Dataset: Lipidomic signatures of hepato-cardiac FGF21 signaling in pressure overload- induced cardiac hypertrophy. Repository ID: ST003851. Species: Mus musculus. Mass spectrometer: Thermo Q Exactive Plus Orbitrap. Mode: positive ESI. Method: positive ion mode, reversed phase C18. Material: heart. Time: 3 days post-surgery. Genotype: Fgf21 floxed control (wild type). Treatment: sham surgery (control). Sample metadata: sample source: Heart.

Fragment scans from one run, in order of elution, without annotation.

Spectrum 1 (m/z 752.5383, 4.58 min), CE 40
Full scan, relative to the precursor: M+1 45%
intense (above 20% of base peak): 88.113. moderate (5-20%): 184.073.

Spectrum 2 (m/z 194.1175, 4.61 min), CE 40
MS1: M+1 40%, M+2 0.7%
intense (above 20% of base peak): 58.066 / 135.044 / 194.117. moderate (5-20%): 107.049 / 148.111 / 176.106. faint (below 5%): 133.064 / 149.060.

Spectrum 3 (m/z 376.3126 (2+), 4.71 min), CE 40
intense (above 20% of base peak): 81.070 / 102.092 / 123.117 / 202.107 / 311.293 / 326.268 / 368.351 / 376.313. moderate (5-20%): 57.071 / 58.066 / 60.082 / 62.061 / 67.055 / 68.654 / 84.081 / 85.065 / 88.112 / 95.086 / 140.143 / 145.049 / 302.193 / 326.770 / 348.279. faint (below 5%): 71.086 / 83.086 / 96.588 / 324.218 / 341.244.

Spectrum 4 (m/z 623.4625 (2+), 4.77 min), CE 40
intense (above 20% of base peak): 91.055 / 93.070 / 95.086 / 102.092 / 105.070 / 117.070 / 123.117 / 140.143 / 145.049 / 202.107 / 283.263 / 312.714 / 340.320 / 495.342. moderate (5-20%): 99.045 / 109.102 / 119.086 / 129.070 / 131.085 / 133.101 / 145.101 / 258.171 / 284.187 / 285.180 / 341.242 / 353.753 / 823.599 / 824.516.

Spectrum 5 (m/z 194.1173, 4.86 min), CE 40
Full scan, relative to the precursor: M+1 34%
intense (above 20% of base peak): 58.066 / 135.044 / 194.117. moderate (5-20%): 107.049 / 148.111 / 149.060 / 176.107. faint (below 5%): 134.096 / 152.070.

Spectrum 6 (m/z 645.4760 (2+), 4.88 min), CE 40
intense (above 20% of base peak): 102.092 / 340.320 / 645.477. moderate (5-20%): 123.117 / 202.107 / 283.263 / 284.186 / 868.543. faint (below 5%): 91.055 / 93.070 / 95.086 / 128.107 / 145.049 / 285.182 / 1106.764.

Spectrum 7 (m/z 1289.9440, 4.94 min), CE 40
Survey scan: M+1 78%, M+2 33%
intense (above 20% of base peak): 102.092 / 1289.942. moderate (5-20%): 123.117 / 202.107 / 283.262 / 340.320. faint (below 5%): 99.045 / 128.107 / 145.050 / 324.219 / 385.271 / 467.349 / 623.501 / 705.582 / 750.526 / 906.670.

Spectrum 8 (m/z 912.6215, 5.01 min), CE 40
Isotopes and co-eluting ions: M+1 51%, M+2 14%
intense (above 20% of base peak): 86.097 / 125.000 / 184.073. moderate (5-20%): 827.534 / 854.567. faint (below 5%): 71.074 / 98.985.

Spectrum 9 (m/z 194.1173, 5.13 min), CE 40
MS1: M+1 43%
intense (above 20% of base peak): 58.066 / 135.044 / 194.117. moderate (5-20%): 107.049. faint (below 5%): 148.112 / 152.070.

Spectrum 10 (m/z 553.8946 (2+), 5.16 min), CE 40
intense (above 20% of base peak): 84.081 / 102.092 / 123.117 / 145.050 / 202.107 / 283.263 / 340.320 / 553.894. moderate (5-20%): 81.071 / 99.045 / 284.186 / 685.384 / 823.605. faint (below 5%): 88.112 / 95.086 / 101.024 / 228.122.

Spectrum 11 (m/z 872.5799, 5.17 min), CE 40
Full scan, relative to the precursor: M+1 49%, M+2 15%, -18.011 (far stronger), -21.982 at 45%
intense (above 20% of base peak): 86.097 / 125.000 / 184.073. faint (below 5%): 71.074 / 98.984.

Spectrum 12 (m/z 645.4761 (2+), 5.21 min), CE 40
intense (above 20% of base peak): 102.092 / 283.262 / 340.320 / 645.475. moderate (5-20%): 123.117 / 145.049 / 184.169 / 202.107 / 285.181 / 868.549. faint (below 5%): 95.086 / 99.044 / 110.097 / 126.055 / 128.107 / 166.159 / 227.138 / 228.123 / 245.150 / 284.185 / 284.268 / 341.324 / 366.335 / 375.768 / 494.879 / 595.429 / 595.937 / 1106.799.

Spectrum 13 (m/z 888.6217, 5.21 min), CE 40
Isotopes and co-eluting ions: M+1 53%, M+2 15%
intense (above 20% of base peak): 86.097 / 125.000 / 184.073. moderate (5-20%): 830.567.

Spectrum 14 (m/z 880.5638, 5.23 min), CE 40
intense (above 20% of base peak): 86.097 / 125.000 / 184.073. faint (below 5%): 98.984.

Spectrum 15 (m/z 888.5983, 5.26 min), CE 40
intense (above 20% of base peak): 86.097 / 125.000 / 184.073. moderate (5-20%): 830.567.

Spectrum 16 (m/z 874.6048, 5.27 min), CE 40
intense (above 20% of base peak): 86.097 / 125.000 / 184.073. moderate (5-20%): 185.077. faint (below 5%): 71.938.

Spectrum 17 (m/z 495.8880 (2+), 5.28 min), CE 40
intense (above 20% of base peak): 81.070 / 84.081 / 102.092 / 123.117 / 202.107 / 311.294 / 368.351 / 495.888. moderate (5-20%): 95.086 / 140.143 / 145.049 / 541.347. faint (below 5%): 71.086 / 79.055 / 99.044 / 124.120 / 180.643 / 212.164 / 258.170 / 283.175 / 284.184 / 312.298 / 341.242 / 353.752 / 367.307 / 383.944 / 615.488 / 626.620.

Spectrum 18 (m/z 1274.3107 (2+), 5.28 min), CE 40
intense (above 20% of base peak): 184.073 / 550.329 / 1274.311. moderate (5-20%): 502.328 / 551.333 / 647.503 / 830.570 / 951.069 / 1110.192 / 1133.696 / 1134.189 / 1134.696 / 1997.271 / 1998.266 / 2046.257. faint (below 5%): 198.088 / 323.920 / 364.984 / 503.330 / 521.229 / 831.563 / 859.515 / 887.487 / 950.549 / 1011.480 / 1167.727 / 2045.267 / 2123.311.

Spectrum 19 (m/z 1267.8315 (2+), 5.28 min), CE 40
intense (above 20% of base peak): 669.485 / 793.474 / 852.544 / 853.551 / 1267.827. moderate (5-20%): 184.073 / 670.495 / 794.480 / 1682.104 / 1683.091. faint (below 5%): 944.592.

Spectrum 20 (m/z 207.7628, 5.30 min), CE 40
intense (above 20% of base peak): 149.059 / 166.086.

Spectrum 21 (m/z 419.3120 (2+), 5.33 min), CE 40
intense (above 20% of base peak): 81.070 / 84.081 / 102.092 / 123.117 / 159.065 / 216.123 / 283.262 / 312.252 / 340.320 / 419.313. moderate (5-20%): 62.061 / 67.055 / 71.086 / 79.055 / 95.086 / 99.044 / 115.039 / 140.143 / 145.050 / 149.023 / 202.108 / 312.755 / 416.226 / 540.425 / 583.463. faint (below 5%): 146.190 / 690.491 / 809.294.

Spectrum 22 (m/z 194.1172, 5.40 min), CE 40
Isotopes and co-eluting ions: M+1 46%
intense (above 20% of base peak): 58.066 / 135.044 / 194.117. moderate (5-20%): 107.050 / 134.097 / 149.060 / 152.071 / 176.106. faint (below 5%): 148.111.

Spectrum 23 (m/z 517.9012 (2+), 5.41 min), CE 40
intense (above 20% of base peak): 81.070 / 84.081 / 102.092 / 123.117 / 311.293 / 368.352 / 517.901. moderate (5-20%): 95.086 / 128.107 / 145.049 / 202.108 / 585.371 / 851.623. faint (below 5%): 88.113.

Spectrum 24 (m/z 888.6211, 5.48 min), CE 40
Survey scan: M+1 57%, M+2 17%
intense (above 20% of base peak): 86.097 / 125.000 / 184.073. moderate (5-20%): 830.565.

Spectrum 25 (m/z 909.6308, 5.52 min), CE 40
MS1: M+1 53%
intense (above 20% of base peak): 88.113.

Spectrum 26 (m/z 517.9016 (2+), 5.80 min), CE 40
intense (above 20% of base peak): 84.081 / 102.092 / 202.107 / 311.294 / 368.351 / 517.901. moderate (5-20%): 81.070 / 95.086 / 123.117 / 145.049 / 184.169 / 284.185 / 467.856 / 585.372. faint (below 5%): 79.055 / 85.065 / 88.112 / 99.044 / 102.128 / 128.106 / 166.159 / 227.139 / 245.149 / 285.181 / 312.297 / 367.310 / 368.307 / 485.286.

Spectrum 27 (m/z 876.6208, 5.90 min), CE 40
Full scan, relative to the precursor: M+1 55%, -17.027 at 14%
intense (above 20% of base peak): 86.097 / 125.000 / 184.073. moderate (5-20%): 648.508 / 818.565.

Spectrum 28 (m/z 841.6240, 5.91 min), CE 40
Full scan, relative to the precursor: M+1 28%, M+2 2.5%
intense (above 20% of base peak): 86.097 / 125.000 / 184.073. moderate (5-20%): 71.074 / 87.100 / 185.076 / 658.487 / 783.565. faint (below 5%): 60.082 / 146.982 / 782.478.

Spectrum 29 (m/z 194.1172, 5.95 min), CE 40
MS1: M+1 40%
intense (above 20% of base peak): 58.066 / 135.044 / 194.117. moderate (5-20%): 107.049 / 148.112 / 149.060 / 176.107. faint (below 5%): 133.066.

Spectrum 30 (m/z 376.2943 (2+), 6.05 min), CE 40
intense (above 20% of base peak): 73.029 / 81.070 / 102.092 / 123.117 / 130.086 / 283.263 / 340.320 / 376.294. moderate (5-20%): 57.071 / 58.066 / 60.082 / 84.081 / 88.113 / 95.086 / 330.191 / 540.424. faint (below 5%): 67.055 / 91.055 / 341.324.

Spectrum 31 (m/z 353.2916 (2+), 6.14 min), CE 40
intense (above 20% of base peak): 202.107 / 283.262 / 312.252. moderate (5-20%): 58.066 / 81.070 / 84.081 / 95.086 / 102.091 / 123.117 / 140.143 / 145.049 / 184.133 / 312.755 / 324.217 / 340.322. faint (below 5%): 67.055 / 83.086.

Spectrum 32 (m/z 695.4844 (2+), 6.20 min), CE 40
intense (above 20% of base peak): 102.092 / 145.049 / 202.107 / 340.320 / 695.485. moderate (5-20%): 99.045 / 123.117 / 283.263 / 1106.774. faint (below 5%): 101.023 / 228.124 / 284.186 / 324.218 / 341.323 / 453.844 / 968.563.

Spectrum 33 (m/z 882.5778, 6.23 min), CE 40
intense (above 20% of base peak): 86.097 / 125.000 / 184.073. faint (below 5%): 71.074 / 98.985.

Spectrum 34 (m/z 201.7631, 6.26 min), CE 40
intense (above 20% of base peak): 67.553 / 86.097 / 127.298 / 128.357 / 135.321 / 139.623 / 183.502.

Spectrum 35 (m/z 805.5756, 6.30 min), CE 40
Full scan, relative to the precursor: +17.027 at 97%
intense (above 20% of base peak): 184.074 / 184.174 / 184.897 / 628.199 / 679.916.

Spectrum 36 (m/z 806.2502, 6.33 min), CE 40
intense (above 20% of base peak): 86.097 / 184.073. moderate (5-20%): 125.000. faint (below 5%): 60.082.

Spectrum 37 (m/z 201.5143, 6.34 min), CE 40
intense (above 20% of base peak): 55.320 / 67.845 / 93.189 / 104.432 / 133.277.

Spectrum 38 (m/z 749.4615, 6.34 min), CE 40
intense (above 20% of base peak): 55.012 / 184.073 / 325.388 / 338.217 / 388.872 / 425.659 / 494.752.

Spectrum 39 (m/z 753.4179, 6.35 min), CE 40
intense (above 20% of base peak): 88.915 / 104.054 / 184.075 / 281.752 / 553.256.

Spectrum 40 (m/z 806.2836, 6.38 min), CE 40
intense (above 20% of base peak): 86.097 / 184.073. moderate (5-20%): 125.000. faint (below 5%): 60.082.

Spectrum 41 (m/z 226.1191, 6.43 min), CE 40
intense (above 20% of base peak): 53.046 / 59.942 / 62.063 / 86.097 / 91.055 / 124.999 / 180.176 / 184.073.

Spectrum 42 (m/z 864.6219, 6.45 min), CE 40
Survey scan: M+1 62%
intense (above 20% of base peak): 86.097 / 125.000 / 184.073. moderate (5-20%): 806.565. faint (below 5%): 60.082 / 71.074.

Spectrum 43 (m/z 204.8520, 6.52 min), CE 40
intense (above 20% of base peak): 99.011 / 100.112 / 149.023. moderate (5-20%): 58.962.

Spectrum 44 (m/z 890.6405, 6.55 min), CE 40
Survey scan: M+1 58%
intense (above 20% of base peak): 86.097 / 125.000 / 184.073. moderate (5-20%): 71.074 / 832.582. faint (below 5%): 98.985.

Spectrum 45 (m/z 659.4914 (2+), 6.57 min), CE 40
intense (above 20% of base peak): 102.092 / 311.293 / 368.351 / 659.491. moderate (5-20%): 123.117 / 145.049 / 202.107. faint (below 5%): 95.086 / 128.107 / 284.185 / 868.547 / 1134.797.

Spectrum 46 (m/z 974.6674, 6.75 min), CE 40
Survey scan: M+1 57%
intense (above 20% of base peak): 88.113.

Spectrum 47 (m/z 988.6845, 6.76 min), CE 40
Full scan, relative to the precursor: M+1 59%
intense (above 20% of base peak): 102.128. faint (below 5%): 627.533.

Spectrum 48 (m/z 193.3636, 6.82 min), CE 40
intense (above 20% of base peak): 61.122 / 68.347 / 75.655 / 81.070 / 86.492 / 117.644 / 120.061 / 146.202 / 159.557. moderate (5-20%): 54.751 / 86.141 / 96.100.

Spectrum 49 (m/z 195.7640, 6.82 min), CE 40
intense (above 20% of base peak): 50.674 / 54.763 / 73.100 / 82.212 / 96.589 / 100.952 / 114.034.

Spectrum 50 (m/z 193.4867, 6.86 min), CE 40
intense (above 20% of base peak): 81.070 / 135.044 / 142.048 / 176.106.

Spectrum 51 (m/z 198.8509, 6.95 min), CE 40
intense (above 20% of base peak): 74.097 / 100.076. moderate (5-20%): 83.086 / 106.142.
